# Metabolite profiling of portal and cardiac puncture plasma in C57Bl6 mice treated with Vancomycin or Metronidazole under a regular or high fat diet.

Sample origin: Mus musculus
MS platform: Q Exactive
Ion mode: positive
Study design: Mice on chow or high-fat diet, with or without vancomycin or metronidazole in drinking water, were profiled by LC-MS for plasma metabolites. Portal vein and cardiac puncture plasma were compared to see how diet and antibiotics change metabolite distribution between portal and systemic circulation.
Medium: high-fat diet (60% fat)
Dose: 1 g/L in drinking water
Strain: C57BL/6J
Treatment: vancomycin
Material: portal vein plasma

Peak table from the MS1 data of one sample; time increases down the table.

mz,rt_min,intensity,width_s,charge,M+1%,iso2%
362.214,8.08,1.9e5,3,-,-,-
443.269,8.08,1.8e5,5,-,-,-
156.039,8.08,2.2e5,3,-,-,-
134.057,8.08,2.1e5,3,-,-,-
536.332,8.08,1.7e5,3,1,47,-
478.060,8.08,5.8e5,3,1,22,-
259.091,8.08,4.0e5,3,1,13,-
74.023,8.08,1.7e5,3,-,-,-
427.300,8.09,3.2e5,6,1,15,-
500.042,8.09,2.0e5,3,-,-,-
522.353,8.09,1.8e5,5,-,-,-
365.993,8.09,1.7e5,6,-,-,-
421.038,8.09,9.9e5,3,1,16,-
152.067,8.09,4.5e5,3,-,-,-
84.080,8.09,3.8e5,3,-,-,-
197.063,8.09,1.8e5,3,-,-,-
131.089,8.10,1.7e6,3,1,2,-
147.021,8.10,1.9e5,3,-,-,-
255.057,8.10,2.7e5,3,-,-,-
323.999,8.10,2.2e5,6,-,-,-
391.064,8.10,1.8e5,6,-,-,-
271.031,8.11,3.1e5,3,-,-,-
389.970,8.11,2.8e5,6,-,-,-
233.075,8.11,7.7e5,8,1,9,-
176.091,8.11,2.8e5,3,1,7,-
367.988,8.12,2.1e6,6,1,11,-
344.011,8.12,1.3e6,6,1,11,-
496.802,8.12,2.7e5,7,-,-,-
169.057,8.12,1.6e6,1,-,-,-
302.017,8.12,7.5e5,6,-,-,-
345.136,8.12,7.0e5,4,1,18,-
182.984,8.12,1.2e6,17,-,-,-
383.962,8.12,3.3e5,7,-,-,-
496.301,8.14,5.3e5,10,-,-,-
123.080,8.14,1.8e5,20,-,-,-
75.099,8.14,6.1e5,9,-,-,-
116.070,8.15,1.1e6,1,-,-,-
509.309,8.15,2.7e5,4,-,-,-
151.143,8.16,1.4e6,2,1,6,-
90.054,8.16,1.1e6,7,-,-,-
127.049,8.17,7.1e5,4,-,-,-
196.153,8.17,1.7e5,14,-,-,-
84.044,8.18,1.7e6,2,-,-,-
509.811,8.18,1.7e5,4,-,-,-
171.075,8.18,6.2e5,3,-,-,-
203.113,8.18,3.5e5,3,-,-,-
514.057,8.18,2.2e5,5,-,-,-
467.230,8.18,1.8e5,2,2,65,-
474.286,8.18,1.7e5,2,-,-,-
131.053,8.19,2.9e6,1,-,-,-
492.075,8.19,9.4e5,3,1,20,-
302.157,8.19,4.6e5,4,1,18,-
272.206,8.19,2.6e5,4,-,-,-
638.141,8.19,1.7e5,2,-,-,-
70.065,8.19,2.0e6,1,-,-,-
247.165,8.20,1.0e6,10,-,-,-
510.146,8.20,2.1e5,4,-,-,-
84.044,8.20,2.1e6,1,1,6,-
101.070,8.20,1.3e6,4,-,-,-
167.021,8.20,1.3e6,4,1,5,-
488.164,8.20,1.3e6,3,1,29,13
148.073,8.20,1.1e6,4,1,4,-
315.125,8.20,9.9e5,5,1,17,-
207.013,8.20,8.3e5,4,-,-,-
244.585,8.20,7.8e5,4,2,36,-
526.120,8.20,3.4e5,4,1,26,-
116.062,8.20,3.1e5,5,-,-,-
337.107,8.20,3.1e5,4,-,-,-
242.020,8.20,2.9e5,3,-,-,-
241.078,8.20,1.6e5,2,-,-,-
191.039,8.20,2.1e6,5,1,8,-
170.055,8.20,4.4e5,5,-,-,-
168.005,8.20,4.2e5,4,-,-,-
359.089,8.20,3.1e5,5,-,-,-
265.098,8.20,2.0e5,1,-,-,-
269.693,8.20,1.8e5,2,-,-,-
219.096,8.21,9.0e5,4,-,-,-
186.028,8.21,1.8e5,4,-,-,-
203.138,8.22,1.9e6,4,1,10,-
157.096,8.22,2.2e5,3,-,-,-
132.101,8.23,1.1e6,5,-,-,-
461.069,8.23,3.3e5,4,-,-,-
231.132,8.23,3.6e5,3,-,-,-
195.122,8.24,6.3e5,28,-,-,-
114.066,8.24,2.4e5,14,-,-,-
138.052,8.24,1.6e6,3,1,7,-
160.034,8.24,1.3e6,3,1,3,-
126.054,8.24,2.0e5,28,-,-,-
534.313,8.24,1.9e5,3,1,22,-
81.017,8.25,3.4e5,60,-,-,-
176.007,8.25,2.4e5,3,-,-,-
100.111,8.25,2.2e5,6,-,-,-
124.086,8.25,1.8e5,5,-,-,-
240.100,8.25,4.0e5,4,1,28,-
512.331,8.25,2.1e5,4,1,33,-
391.281,8.26,2.3e5,34,-,-,-
154.026,8.26,2.2e5,2,-,-,-
518.314,8.26,9.7e5,9,2,54,-
217.128,8.26,6.7e5,2,-,-,-
360.135,8.26,4.4e5,3,1,23,-
248.168,8.26,1.7e5,10,-,-,-
509.800,8.26,1.6e5,3,-,-,-
276.178,8.27,3.5e5,3,1,17,-
413.320,8.27,1.7e5,3,1,16,-
146.979,8.27,1.7e5,5,-,-,-
159.968,8.27,1.9e5,6,-,-,-
102.127,8.28,2.7e6,8,-,-,-
220.018,8.28,5.8e5,4,1,11,34
385.289,8.28,2.8e5,3,1,9,-
123.080,8.31,2.1e5,6,-,-,-
245.178,8.31,4.9e5,3,-,-,-
141.958,8.32,6.1e5,26,-,-,-
207.205,8.33,1.4e6,2,1,12,-
243.181,8.33,1.4e6,4,1,12,-
100.075,8.33,2.4e5,15,-,-,-
199.155,8.34,2.1e5,3,-,-,-
148.113,8.34,1.9e5,6,-,-,-
106.107,8.34,2.1e5,4,-,-,-
132.076,8.37,1.3e6,1,-,-,-
365.113,8.37,2.4e6,4,1,20,2
100.111,8.39,2.4e5,5,-,-,-
173.077,8.39,2.3e5,3,-,-,-
540.327,8.39,1.1e6,6,2,55,-
357.294,8.39,7.4e5,3,1,18,-
385.289,8.40,5.9e5,4,1,24,-
90.054,8.41,1.0e6,3,-,-,-
276.142,8.41,7.5e5,4,1,13,-
133.073,8.41,1.8e6,1,-,-,-
288.142,8.42,2.4e5,3,-,-,-
541.329,8.42,3.0e5,5,-,-,-
375.713,8.42,1.4e6,4,2,37,-
235.091,8.42,1.7e5,3,-,-,-
184.070,8.42,1.6e5,3,-,-,-
750.416,8.43,2.5e5,2,1,52,-
563.342,8.43,1.8e5,2,-,-,-
145.954,8.43,3.8e5,11,-,-,-
163.122,8.43,3.6e5,4,-,-,-
152.021,8.43,2.2e5,8,-,-,-
176.040,8.44,5.3e5,4,-,-,-
141.982,8.44,2.8e5,10,-,-,-
155.055,8.44,2.0e5,4,-,-,-
90.054,8.44,2.5e6,4,-,-,-
234.000,8.44,3.6e5,3,-,-,-
307.108,8.44,3.1e5,4,-,-,-
172.030,8.44,2.7e5,7,-,-,-
118.064,8.44,2.4e5,34,-,-,-
235.996,8.44,1.7e5,2,-,-,-
432.168,8.44,1.6e5,3,-,-,-
547.264,8.45,9.0e5,4,1,24,-
301.100,8.45,2.3e5,4,-,-,-
438.176,8.45,2.2e5,4,-,-,-
205.081,8.45,6.1e5,4,1,7,-
525.282,8.45,3.4e5,3,1,12,-
264.141,8.45,3.1e5,5,-,-,-
188.977,8.45,2.4e5,11,-,-,-
496.336,8.45,1.8e5,5,-,-,-
140.995,8.46,7.4e5,11,-,-,-
678.330,8.46,7.1e5,4,1,22,-
143.958,8.46,6.5e5,11,-,-,-
112.017,8.46,2.1e5,3,-,-,-
275.026,8.46,1.7e5,3,-,-,-
111.020,8.46,5.9e5,2,-,-,-
114.066,8.46,5.6e5,7,-,-,-
161.969,8.46,3.0e5,10,-,-,-
131.533,8.46,3.0e5,7,-,-,-
137.050,8.46,2.5e5,4,-,-,-
171.035,8.46,2.0e5,7,-,-,-
185.988,8.47,2.6e5,11,-,-,-
142.990,8.47,2.3e5,10,-,-,-
87.078,8.47,1.7e5,2,-,-,-
518.314,8.47,2.5e5,6,-,-,-
334.183,8.47,2.4e5,4,-,-,-
134.083,8.47,1.8e5,1,-,-,-
186.980,8.47,1.5e6,12,1,6,-
151.096,8.48,4.8e5,32,-,-,-
123.080,8.49,2.6e5,12,-,-,-
139.987,8.49,6.3e5,11,-,-,-
257.201,8.50,1.1e6,4,2,23,-
226.010,8.50,6.7e5,12,1,8,40
114.054,8.50,3.0e5,18,-,-,-
360.135,8.50,2.9e5,5,1,23,-
126.054,8.50,2.0e5,17,-,-,-
583.399,8.50,1.8e5,3,1,29,-
102.127,8.50,2.9e6,14,-,-,-
189.122,8.50,1.0e6,4,1,9,-
190.117,8.50,1.8e5,4,-,-,-
133.080,8.51,2.1e6,1,-,-,-
136.047,8.51,1.8e6,2,-,-,-
329.152,8.51,4.5e5,3,1,12,-
177.099,8.51,2.7e5,4,-,-,-
245.074,8.52,4.0e5,32,-,-,-
113.070,8.52,2.9e5,4,-,-,-
211.104,8.52,1.6e5,3,-,-,-
220.065,8.52,2.9e5,4,-,-,-
214.058,8.52,1.3e6,2,1,7,7
301.209,8.52,1.7e5,5,2,39,-
562.339,8.53,1.5e6,8,2,48,-
292.203,8.53,9.8e5,4,2,27,-
146.080,8.53,6.9e5,4,1,9,-
139.122,8.53,4.0e5,74,-,-,-
